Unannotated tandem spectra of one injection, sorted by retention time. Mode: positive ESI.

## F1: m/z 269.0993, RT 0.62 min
```text
269.0993[999]
250.8804[143]
177.2083[87]
137.0459[87]
136.0616[176]
125.9147[75]
110.0712[95]
90.9172[70]
85.9904[91]
70.0653[84]
67.9895[64]
```

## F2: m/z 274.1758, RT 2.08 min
```text
274.1757[286]
167.0469[40]
133.0276[47]
132.0766[999]
90.0551[239]
```

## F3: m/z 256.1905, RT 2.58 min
```text
256.1900[999]
140.0687[116]
124.0748[73]
84.9598[102]
74.0604[87]
```

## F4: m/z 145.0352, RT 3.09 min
```text
126.9552[46]
122.9644[24]
122.0191[999]
121.9661[271]
120.9648[43]
120.0235[25]
118.0650[34]
117.0697[60]
104.0086[38]
103.9555[34]
97.0076[96]
84.9597[139]
78.9972[25]
62.9294[62]
```

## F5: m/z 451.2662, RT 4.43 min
```text
451.2665[999]
262.2299[20]
258.2347[21]
184.0721[26]
52.0173[17]
```

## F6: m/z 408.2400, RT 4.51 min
```text
408.2447[999]
251.1798[54]
221.0462[42]
107.9276[41]
107.0483[40]
93.0698[39]
50.9607[32]
```

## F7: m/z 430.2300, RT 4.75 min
```text
430.2264[999]
369.0936[79]
171.9266[70]
```

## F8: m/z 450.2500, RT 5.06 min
```text
450.2528[999]
236.8239[178]
214.9109[165]
211.8151[159]
71.0220[145]
```

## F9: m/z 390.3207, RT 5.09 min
```text
349.1468[999]
245.0928[462]
199.1496[501]
162.1342[478]
129.0549[521]
109.0653[486]
```

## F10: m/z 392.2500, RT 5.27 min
```text
392.2513[999]
349.3308[96]
228.0956[104]
201.1262[101]
149.0956[101]
141.0700[103]
131.0859[114]
107.0492[103]
95.0850[111]
93.0699[178]
91.8654[97]
81.0699[142]
79.0542[104]
67.0544[97]
```

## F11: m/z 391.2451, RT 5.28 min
```text
391.2485[999]
336.8326[21]
270.9149[22]
135.0803[18]
109.9431[22]
85.0285[20]
```

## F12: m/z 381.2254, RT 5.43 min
```text
235.1301[999]
113.0607[267]
63.0158[202]
```

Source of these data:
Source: Mus musculus
Instrument: Q Exactive
Study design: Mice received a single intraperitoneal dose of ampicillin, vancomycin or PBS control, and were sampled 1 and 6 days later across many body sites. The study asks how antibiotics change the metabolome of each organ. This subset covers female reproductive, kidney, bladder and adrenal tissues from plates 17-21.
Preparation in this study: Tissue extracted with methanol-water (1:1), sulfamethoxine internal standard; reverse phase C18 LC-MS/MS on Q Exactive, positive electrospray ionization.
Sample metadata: material: kidney; sex: female; extract: methanol-water (1:1); method: C18 reverse phase, positive ESI, Q Exactive
Study: ABX 3D Mouse Plates 17-21
MassIVE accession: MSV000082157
